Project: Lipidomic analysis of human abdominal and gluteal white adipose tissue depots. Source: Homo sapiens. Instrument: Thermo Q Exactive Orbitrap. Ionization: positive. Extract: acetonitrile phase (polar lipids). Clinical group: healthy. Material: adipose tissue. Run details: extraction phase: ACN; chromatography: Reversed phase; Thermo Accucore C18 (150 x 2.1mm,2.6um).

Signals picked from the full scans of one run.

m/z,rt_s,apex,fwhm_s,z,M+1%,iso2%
402.8252,1243,5.4e4,43,-,-,-
638.3104,1246,5.7e4,35,-,-,-
255.9785,1246,5.1e4,30,-,-,-
903.8175,1248,3.8e5,24,1,41,-
926.8180,1248,2.1e5,22,1,62,-
931.7737,1248,1.6e5,19,1,75,-
577.5198,1248,5.6e4,19,-,-,-
643.8365,1248,5.3e4,22,-,-,-
407.2837,1248,5.3e4,19,-,-,-
536.8032,1248,4.4e4,35,-,-,-
769.5277,1251,2.7e5,14,1,46,-
764.5731,1251,1.4e5,14,-,-,-
947.7301,1251,1.3e5,24,-,-,-
378.9013,1251,1.0e5,904,-,-,-
862.7499,1251,6.5e4,19,-,-,-
843.6845,1254,3.6e5,14,1,57,-
687.2029,1254,6.3e4,72,-,-,-
571.4292,1254,6.1e4,72,-,-,-
637.4694,1254,5.9e4,35,-,-,-
670.5635,1254,5.8e4,144,-,-,-
282.2796,1254,5.3e4,40,-,-,-
457.2753,1254,5.2e4,62,-,-,-
730.5854,1256,4.6e5,14,1,46,-
713.5581,1256,1.9e5,14,1,54,-
751.5142,1256,7.9e4,11,-,-,-
341.2329,1256,6.2e4,168,-,-,-
333.3352,1256,6.0e4,56,-,-,-
421.8893,1256,5.7e4,30,-,-,-
774.2753,1256,5.6e4,139,-,-,-
371.8853,1259,5.6e4,51,-,-,-
307.1904,1259,5.4e4,78,-,-,-
390.3225,1259,5.4e4,203,-,-,-
391.3422,1259,5.0e4,35,-,-,-
372.1366,1262,5.9e4,80,-,-,-
476.3305,1262,5.7e4,56,-,-,-
479.1073,1262,4.9e4,32,-,-,-
426.2189,1262,4.8e4,30,-,-,-
816.5702,1262,4.4e4,11,-,-,-
888.8034,1265,2.6e5,16,1,58,-
893.7588,1265,1.9e5,13,1,54,-
659.5155,1267,5.6e4,56,-,-,-
319.2252,1267,4.9e4,48,-,-,-
891.7841,1270,5.5e4,37,-,-,-
258.1365,1270,4.8e4,16,-,-,-
862.7878,1273,5.1e5,16,1,52,10
867.7434,1273,3.6e5,16,1,68,-
497.8324,1275,5.1e4,21,-,-,-
359.8596,1278,4.9e4,32,-,-,-
272.2226,1281,5.5e4,13,-,-,-
896.7979,1283,7.2e4,139,-,-,-
836.7718,1286,3.6e5,45,1,62,17
461.3284,1286,6.0e4,16,-,-,-
964.7852,1286,5.0e4,75,-,-,-
267.2326,1286,4.3e4,27,-,-,-
841.7274,1289,3.0e5,45,1,68,-
688.5225,1289,5.2e4,75,-,-,-
726.6251,1289,4.7e4,35,-,-,-
699.5976,1291,5.9e4,174,-,-,-
930.8491,1294,3.2e5,16,1,59,-
516.3919,1294,6.6e4,232,-,-,-
363.1724,1294,6.1e4,69,-,-,-
261.0929,1294,5.9e4,53,-,-,-
414.1839,1294,4.8e4,32,-,-,-
815.7113,1297,2.9e5,45,1,58,-
928.8342,1297,2.7e5,13,1,51,-
933.7905,1297,1.8e5,13,1,58,-
417.3018,1297,6.5e4,78,-,-,-
810.7555,1299,3.8e5,21,1,60,-
306.2433,1299,6.2e4,312,-,-,-
396.9077,1299,5.9e4,106,-,-,-
582.8638,1299,5.6e4,133,-,-,-
476.3307,1299,5.5e4,40,-,-,-
478.1793,1302,6.3e4,80,-,-,-
684.6143,1302,5.2e4,45,-,-,-
852.7305,1302,4.8e4,48,-,-,-
392.9375,1302,4.8e4,24,-,-,-
905.8334,1305,3.7e5,24,-,-,-
949.7460,1305,1.4e5,11,-,-,-
453.1668,1305,5.4e4,64,-,-,-
313.0979,1305,5.3e4,93,-,-,-
890.8193,1307,1.5e5,27,-,-,-
577.5203,1307,9.9e4,37,-,-,-
832.2425,1307,6.4e4,83,-,-,-
571.4291,1307,5.5e4,32,-,-,-
341.2687,1307,4.8e4,27,-,-,-
448.3516,1310,6.6e4,234,-,-,-
371.8853,1310,5.5e4,40,-,-,-
837.7383,1313,5.4e4,27,-,-,-
311.1272,1313,4.9e4,45,-,-,-
356.2893,1313,4.9e4,61,-,-,-
295.2125,1315,6.3e4,120,-,-,-
408.9191,1315,5.4e4,40,-,-,-
833.2428,1315,5.3e4,32,-,-,-
871.7158,1318,3.8e5,13,1,56,-
337.2166,1318,6.3e4,75,-,-,-
298.2462,1318,5.2e4,24,-,-,-
575.1266,1318,4.8e4,45,-,-,-
263.1648,1321,5.1e4,136,-,-,-
532.8830,1323,5.2e4,82,-,-,-
461.3284,1326,5.6e4,90,-,-,-
300.2175,1326,5.2e4,90,-,-,-
358.3684,1326,4.3e4,27,-,-,-
615.4569,1331,6.1e4,32,-,-,-
312.2535,1331,5.9e4,295,-,-,-
894.8102,1331,5.2e4,42,-,-,-
263.0821,1331,5.0e4,35,-,-,-
627.2381,1331,4.3e4,21,-,-,-
895.7749,1337,1.2e5,16,-,-,-
891.8225,1337,1.0e5,43,-,-,-
381.2258,1337,5.0e4,74,-,-,-
659.5153,1339,5.0e4,24,-,-,-
565.8201,1342,5.2e4,35,-,-,-
838.7879,1345,1.5e5,29,1,48,-
843.7431,1345,1.2e5,45,1,55,-
264.9290,1345,4.7e4,37,-,-,-
325.2378,1345,4.6e4,16,-,-,-
869.7586,1347,1.2e5,40,-,-,-
542.9291,1347,5.7e4,50,-,-,-
593.4432,1347,5.0e4,32,-,-,-
554.4635,1347,4.6e4,16,-,-,-
684.6142,1347,4.5e4,37,-,-,-
930.8506,1350,1.6e5,16,1,68,-
935.8064,1350,1.5e5,13,1,58,-
864.8037,1350,1.1e5,45,1,63,-
415.1066,1350,6.0e4,58,-,-,-
426.2191,1350,5.9e4,90,-,-,-
356.3894,1350,5.9e4,192,-,-,-
489.8771,1350,5.5e4,56,-,-,-
457.2762,1353,5.6e4,194,-,-,-
358.3687,1353,5.3e4,29,-,-,-
726.6256,1353,4.6e4,77,-,-,-
336.2387,1353,4.4e4,13,-,-,-
311.1275,1353,4.2e4,27,-,-,-
450.3588,1355,6.3e4,61,-,-,-
761.2221,1355,5.0e4,37,-,-,-
479.1077,1358,4.8e4,61,-,-,-
450.8968,1358,4.6e4,35,-,-,-
797.7434,1360,4.7e4,42,-,-,-
606.7885,1363,5.7e4,21,-,-,-
974.8152,1363,5.0e4,37,-,-,-
414.1841,1363,4.6e4,27,-,-,-
837.7383,1366,6.0e4,88,-,-,-
481.2854,1366,6.0e4,109,-,-,-
925.7631,1368,1.3e5,13,1,59,-
557.8643,1374,5.0e4,16,-,-,-
409.2727,1374,4.9e4,61,-,-,-
416.3547,1376,5.2e4,112,-,-,-
371.8854,1376,4.9e4,104,-,-,-
406.9538,1382,7.2e4,370,-,-,-
886.7704,1382,5.7e4,16,-,-,-
255.9787,1382,4.6e4,64,-,-,-
461.3652,1382,4.2e4,32,-,-,-
923.8150,1382,4.1e4,21,-,-,-
643.8364,1384,6.3e4,234,-,-,-
408.9192,1384,5.6e4,50,-,-,-
335.2567,1384,5.1e4,37,-,-,-
565.8201,1384,4.7e4,43,-,-,-
761.2219,1387,5.2e4,21,-,-,-
446.3485,1387,5.0e4,32,-,-,-
684.6144,1387,4.9e4,21,-,-,-
391.3422,1387,4.9e4,27,-,-,-
329.3615,1387,4.6e4,24,-,-,-
326.2333,1387,4.5e4,40,-,-,-
497.8321,1390,5.4e4,69,-,-,-
531.4094,1390,5.1e4,11,-,-,-
453.1671,1390,5.0e4,29,-,-,-
281.2119,1390,4.7e4,77,-,-,-
548.3481,1390,4.7e4,19,-,-,-
532.4410,1390,4.2e4,27,-,-,-
356.2896,1390,4.2e4,16,-,-,-
409.3730,1392,4.3e4,43,-,-,-
820.7798,1392,4.2e4,37,-,-,-
853.8061,1395,1.5e5,19,-,-,-
372.1367,1395,4.9e4,128,-,-,-
415.1068,1395,4.8e4,69,-,-,-
263.0822,1395,4.6e4,43,-,-,-
857.7589,1398,1.7e5,16,1,55,-
820.7403,1398,5.3e4,13,-,-,-
898.7964,1398,4.8e4,37,-,-,-
571.4295,1400,5.3e4,53,-,-,-
267.2325,1400,4.6e4,19,-,-,-
476.3310,1403,6.2e4,104,-,-,-
566.5717,1403,5.5e4,107,-,-,-
436.8588,1403,5.4e4,96,-,-,-
392.9377,1403,4.8e4,29,-,-,-
303.2902,1403,4.8e4,24,-,-,-
606.7887,1403,4.8e4,27,-,-,-
582.8641,1403,4.7e4,40,-,-,-
369.4296,1406,5.5e4,48,-,-,-
672.7787,1406,4.4e4,29,-,-,-
461.3282,1408,5.2e4,29,-,-,-
336.2389,1408,4.6e4,16,-,-,-
341.2690,1408,4.5e4,56,-,-,-
358.3687,1411,4.8e4,56,-,-,-
657.5874,1411,4.4e4,30,-,-,-
325.2008,1411,4.3e4,30,-,-,-
420.9691,1411,4.1e4,32,-,-,-
874.7881,1416,5.6e4,91,-,-,-
853.7316,1416,5.0e4,83,-,-,-
833.2433,1419,4.6e4,59,-,-,-
465.3625,1419,4.5e4,29,-,-,-
464.9126,1422,5.2e4,35,-,-,-
679.3677,1422,4.9e4,22,-,-,-
299.1477,1422,4.7e4,32,-,-,-
271.1160,1422,4.5e4,19,-,-,-
888.7672,1425,5.9e4,83,-,-,-
774.2759,1425,5.6e4,45,-,-,-
260.9496,1425,5.4e4,72,-,-,-
627.2376,1425,5.3e4,21,-,-,-
528.9137,1425,5.3e4,64,-,-,-
450.3590,1425,5.0e4,29,-,-,-
329.3614,1427,5.1e4,21,-,-,-
450.8967,1427,4.8e4,91,-,-,-
615.5802,1427,4.6e4,35,-,-,-
816.5699,1427,4.4e4,27,-,-,-
383.3165,1427,4.3e4,32,-,-,-
479.1077,1427,4.3e4,16,-,-,-
300.2176,1430,5.3e4,104,-,-,-
357.2044,1430,4.8e4,59,-,-,-
298.2026,1430,4.5e4,24,-,-,-
311.2953,1430,4.2e4,13,-,-,-
550.2190,1432,5.7e4,77,-,-,-
328.2571,1435,5.1e4,21,-,-,-
810.7189,1435,5.1e4,19,-,-,-
263.1647,1438,5.7e4,11,-,-,-
911.8061,1440,1.1e5,13,-,-,-
907.8543,1440,7.7e4,11,-,-,-
267.2325,1440,5.8e4,19,-,-,-
852.7317,1440,5.1e4,101,-,-,-
558.5108,1440,4.8e4,67,-,-,-
726.6249,1440,4.6e4,45,-,-,-
575.1265,1443,5.1e4,59,-,-,-
582.8640,1443,5.0e4,16,-,-,-
446.3486,1443,4.0e4,21,-,-,-
402.3586,1446,6.0e4,194,-,-,-
481.2852,1446,5.7e4,40,-,-,-
326.3425,1446,5.6e4,67,-,-,-
974.8149,1446,5.3e4,67,-,-,-
460.2938,1446,4.5e4,45,-,-,-
376.3070,1448,5.7e4,83,-,-,-
272.2227,1448,4.6e4,45,-,-,-
418.3498,1448,4.4e4,24,-,-,-
714.4711,1454,6.0e4,109,-,-,-
341.0944,1454,5.7e4,35,-,-,-
820.7406,1454,5.5e4,37,-,-,-
356.2892,1454,5.2e4,40,-,-,-
280.2359,1454,3.9e4,19,-,-,-
683.6030,1456,6.2e4,88,-,-,-
557.8649,1459,5.7e4,53,-,-,-
356.3895,1459,4.7e4,11,-,-,-
344.2995,1459,4.3e4,29,-,-,-
362.2912,1459,4.2e4,53,-,-,-
409.3729,1459,4.1e4,19,-,-,-
880.8332,1462,7.1e4,19,-,-,-
454.8665,1464,4.9e4,42,-,-,-
271.1159,1464,4.7e4,53,-,-,-
820.7800,1467,5.1e4,53,-,-,-
296.2309,1470,5.4e4,56,-,-,-
679.3681,1470,4.9e4,48,-,-,-
879.8212,1470,4.8e4,29,-,-,-
703.8687,1470,4.7e4,19,-,-,-
767.7852,1470,4.6e4,35,-,-,-
369.4295,1472,5.4e4,74,-,-,-
281.2119,1472,4.5e4,21,-,-,-
372.1670,1475,5.6e4,67,-,-,-
311.1274,1475,5.6e4,91,-,-,-
436.8587,1475,4.7e4,19,-,-,-
446.3487,1475,4.6e4,32,-,-,-
627.2381,1475,4.4e4,40,-,-,-
846.4864,1478,6.2e4,96,-,-,-
311.2952,1478,6.0e4,56,-,-,-
908.7935,1478,5.3e4,29,-,-,-
531.4095,1480,5.9e4,91,-,-,-
557.8647,1483,6.0e4,128,-,-,-
774.2751,1483,5.2e4,75,-,-,-
464.8955,1488,7.5e4,817,-,-,-
542.9293,1488,5.5e4,165,-,-,-
415.1068,1491,6.3e4,85,-,-,-
263.1649,1494,5.9e4,104,-,-,-
532.8830,1494,5.7e4,45,-,-,-
288.9559,1494,5.5e4,24,-,-,-
566.5717,1494,5.1e4,24,-,-,-
464.9127,1494,4.9e4,53,-,-,-
325.2005,1494,4.6e4,27,-,-,-
303.2903,1496,4.9e4,24,-,-,-
479.1073,1496,4.5e4,29,-,-,-
303.1398,1496,4.2e4,19,-,-,-
436.8587,1499,4.9e4,11,-,-,-
701.7951,1499,4.4e4,19,-,-,-
408.9187,1502,5.8e4,104,-,-,-
264.9290,1502,5.2e4,43,-,-,-
409.3731,1502,4.2e4,27,-,-,-
894.8114,1504,7.3e4,375,-,-,-
837.7376,1504,7.2e4,303,-,-,-
286.9079,1504,5.8e4,64,-,-,-
478.9284,1504,5.0e4,16,-,-,-
315.1791,1504,4.7e4,27,-,-,-
518.3708,1504,4.1e4,35,-,-,-
450.3587,1507,6.9e4,69,-,-,-
369.2642,1509,4.3e4,19,-,-,-
838.8400,1512,1.5e5,556,-,-,-
432.9195,1512,6.5e4,301,-,-,-
502.4115,1512,6.2e4,274,-,-,-
703.8681,1512,5.6e4,27,-,-,-
615.5803,1512,5.0e4,32,-,-,-
699.5979,1515,5.6e4,104,-,-,-
460.2937,1515,4.5e4,32,-,-,-
679.3683,1515,4.5e4,19,-,-,-
341.2688,1515,4.3e4,16,-,-,-
561.1109,1517,5.8e4,104,-,-,-
770.8527,1520,2.4e5,583,-,-,-
836.7351,1520,1.3e5,721,-,-,-
852.7315,1520,6.3e4,146,-,-,-
820.7404,1520,5.9e4,59,-,-,-
300.2176,1520,4.6e4,48,-,-,-
368.8837,1520,4.3e4,19,-,-,-
820.7798,1523,6.2e4,112,-,-,-
426.2192,1523,5.8e4,160,-,-,-
516.3920,1523,5.1e4,21,-,-,-
391.3419,1523,4.9e4,64,-,-,-
906.8278,1528,9.5e4,146,-,-,-
767.7857,1528,5.8e4,40,-,-,-
436.8592,1528,5.2e4,24,-,-,-
476.3309,1531,5.2e4,133,-,-,-
392.9377,1531,5.0e4,64,-,-,-
833.2431,1531,4.7e4,19,-,-,-
532.3858,1531,4.4e4,21,-,-,-
396.9080,1531,4.3e4,21,-,-,-
553.1989,1531,4.2e4,13,-,-,-
742.7637,1531,4.1e4,24,-,-,-
684.6144,1534,5.5e4,40,-,-,-
489.8773,1536,6.0e4,213,-,-,-
326.2333,1536,4.7e4,40,-,-,-
457.2757,1542,5.7e4,109,-,-,-
974.8158,1542,5.6e4,88,-,-,-
385.2110,1542,4.8e4,19,-,-,-
271.1159,1542,4.8e4,53,-,-,-
446.3487,1542,4.5e4,34,-,-,-
362.2910,1542,4.5e4,24,-,-,-
528.9136,1544,5.9e4,136,-,-,-
635.8811,1547,6.8e4,287,-,-,-
328.2573,1547,5.2e4,24,-,-,-
299.1477,1547,5.0e4,40,-,-,-
509.3894,1547,4.8e4,34,-,-,-
623.3054,1550,6.5e4,774,-,-,-
830.8090,1552,5.7e4,184,-,-,-
326.3426,1552,5.2e4,29,-,-,-
698.5943,1555,7.9e4,1009,-,-,-
964.7862,1555,7.4e4,271,-,-,-
674.7758,1555,5.8e4,80,-,-,-
266.1739,1555,5.4e4,61,-,-,-
746.5645,1555,4.5e4,21,-,-,-
427.2464,1557,7.0e4,365,-,-,-
298.2463,1557,6.2e4,316,-,-,-
683.6028,1557,5.6e4,45,-,-,-
625.8515,1557,4.7e4,34,-,-,-
325.2931,1557,4.3e4,27,-,-,-
553.1987,1560,4.2e4,19,-,-,-
481.2855,1563,5.7e4,141,-,-,-
270.3162,1563,5.5e4,207,-,-,-
601.4726,1563,5.4e4,64,-,-,-
679.3684,1563,5.0e4,27,-,-,-
357.2045,1565,5.6e4,42,-,-,-
675.4161,1565,5.5e4,34,-,-,-
329.1600,1565,5.0e4,21,-,-,-
413.2388,1565,4.2e4,27,-,-,-
896.7983,1568,9.3e4,269,-,-,-
450.8968,1568,6.3e4,80,-,-,-
369.4295,1568,4.7e4,27,-,-,-
518.4339,1568,4.0e4,13,-,-,-
303.2902,1571,5.3e4,42,-,-,-
570.4382,1573,7.1e4,391,-,-,-
295.2126,1573,6.3e4,247,-,-,-
426.2192,1573,5.4e4,48,-,-,-
888.7673,1576,6.6e4,120,-,-,-
742.7637,1576,5.5e4,21,-,-,-
810.7527,1576,4.6e4,58,-,-,-
280.2359,1576,4.3e4,27,-,-,-
643.8367,1579,6.3e4,32,-,-,-
714.4707,1579,5.3e4,61,-,-,-
845.8018,1581,7.0e4,301,-,-,-
556.9445,1581,6.2e4,253,-,-,-
657.5874,1581,5.8e4,72,-,-,-
338.3424,1581,5.7e4,40,-,-,-
329.3614,1581,4.9e4,24,-,-,-
460.2937,1581,4.5e4,29,-,-,-
684.6147,1584,5.1e4,24,-,-,-
269.1369,1584,4.5e4,29,-,-,-
567.8936,1587,1.0e5,463,-,-,-
593.5996,1587,8.5e4,498,-,-,-
281.2118,1587,4.4e4,32,-,-,-
703.8688,1587,4.3e4,24,-,-,-
464.9126,1592,5.6e4,61,-,-,-
325.2377,1592,5.0e4,98,-,-,-
298.2027,1595,5.3e4,13,-,-,-
708.5144,1595,4.9e4,27,-,-,-
347.3163,1595,4.5e4,19,-,-,-
461.3657,1595,4.5e4,21,-,-,-
297.2065,1595,4.4e4,34,-,-,-
272.2227,1603,5.6e4,53,-,-,-
